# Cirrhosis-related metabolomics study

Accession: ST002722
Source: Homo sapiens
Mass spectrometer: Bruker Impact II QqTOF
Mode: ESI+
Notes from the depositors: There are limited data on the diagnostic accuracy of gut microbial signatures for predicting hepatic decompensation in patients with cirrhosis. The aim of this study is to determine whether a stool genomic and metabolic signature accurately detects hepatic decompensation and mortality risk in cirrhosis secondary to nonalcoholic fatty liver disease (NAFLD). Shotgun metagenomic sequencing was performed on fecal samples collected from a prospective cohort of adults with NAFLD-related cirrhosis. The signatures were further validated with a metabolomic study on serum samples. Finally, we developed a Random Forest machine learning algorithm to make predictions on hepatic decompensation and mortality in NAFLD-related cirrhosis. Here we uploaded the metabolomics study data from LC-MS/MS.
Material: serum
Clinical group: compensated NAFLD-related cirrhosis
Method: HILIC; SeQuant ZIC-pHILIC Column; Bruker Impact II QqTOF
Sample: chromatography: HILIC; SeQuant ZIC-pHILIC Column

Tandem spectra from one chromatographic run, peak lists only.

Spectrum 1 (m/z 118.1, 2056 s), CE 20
72.1 999

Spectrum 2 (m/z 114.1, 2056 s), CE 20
70.1 999
114.1 942

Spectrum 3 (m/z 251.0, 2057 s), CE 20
197.0 505
224.0 999
242.0 640
251.0 445

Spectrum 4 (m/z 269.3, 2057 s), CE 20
99.0 135
197.0 176
224.0 554
242.0 506
251.0 999
252.0 331

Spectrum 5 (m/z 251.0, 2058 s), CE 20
197.0 568
224.0 894
242.0 999
251.0 531

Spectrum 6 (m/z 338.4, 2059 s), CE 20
69.1 579
90.1 999
338.3 938

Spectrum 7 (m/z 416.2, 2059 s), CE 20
119.1 999

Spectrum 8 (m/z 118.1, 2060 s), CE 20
70.1 177
72.1 999

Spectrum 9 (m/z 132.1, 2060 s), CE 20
86.1 999

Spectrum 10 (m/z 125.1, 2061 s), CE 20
84.0 786
125.1 999

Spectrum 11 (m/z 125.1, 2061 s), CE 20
84.0 703
125.1 999

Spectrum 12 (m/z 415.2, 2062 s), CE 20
119.1 999

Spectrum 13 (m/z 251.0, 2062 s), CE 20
197.0 772
224.0 906
242.0 999
251.0 523

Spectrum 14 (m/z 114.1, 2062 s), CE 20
70.1 578
114.1 999

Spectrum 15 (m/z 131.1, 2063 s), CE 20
84.1 176
86.1 999
89.1 220

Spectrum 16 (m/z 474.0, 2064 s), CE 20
465.0 959
474.0 999

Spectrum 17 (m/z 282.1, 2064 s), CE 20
73.0 725
282.1 999

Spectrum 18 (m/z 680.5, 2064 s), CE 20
607.4 193
663.5 999
664.5 558
665.5 114

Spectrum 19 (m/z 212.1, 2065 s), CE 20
212.1 999

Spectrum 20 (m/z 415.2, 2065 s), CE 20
119.1 999

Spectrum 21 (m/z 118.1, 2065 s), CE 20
72.1 999

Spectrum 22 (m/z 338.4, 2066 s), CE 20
90.1 882
338.3 999

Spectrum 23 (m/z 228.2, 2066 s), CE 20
81.1 743
83.1 696
95.1 999
109.1 648

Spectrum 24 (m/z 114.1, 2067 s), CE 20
70.1 572
114.1 999

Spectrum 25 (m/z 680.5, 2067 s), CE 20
607.4 281
608.4 122
663.5 999
664.5 612
665.5 114

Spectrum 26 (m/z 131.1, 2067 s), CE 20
86.1 999
89.1 300

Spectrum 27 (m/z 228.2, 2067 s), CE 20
81.1 574
95.1 999

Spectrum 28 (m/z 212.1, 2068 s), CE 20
212.1 999

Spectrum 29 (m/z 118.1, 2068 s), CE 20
72.1 999

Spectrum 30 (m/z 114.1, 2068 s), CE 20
70.1 863
114.1 999

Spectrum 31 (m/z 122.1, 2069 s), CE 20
122.1 999

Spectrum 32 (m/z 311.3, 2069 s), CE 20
91.1 999
95.1 296
149.0 470
311.2 502

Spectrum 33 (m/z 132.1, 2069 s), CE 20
69.1 178
86.1 999
89.1 218

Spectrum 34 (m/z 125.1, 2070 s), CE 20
84.0 871
125.1 999

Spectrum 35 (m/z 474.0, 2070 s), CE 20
474.0 999

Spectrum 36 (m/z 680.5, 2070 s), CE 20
607.4 186
663.5 999
664.5 542
665.5 129

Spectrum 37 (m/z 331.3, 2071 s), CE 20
91.1 999
149.0 222

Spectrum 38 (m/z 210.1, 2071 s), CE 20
168.1 999

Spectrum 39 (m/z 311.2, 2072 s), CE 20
91.1 999
149.0 418
311.2 387

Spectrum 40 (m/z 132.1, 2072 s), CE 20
86.1 999
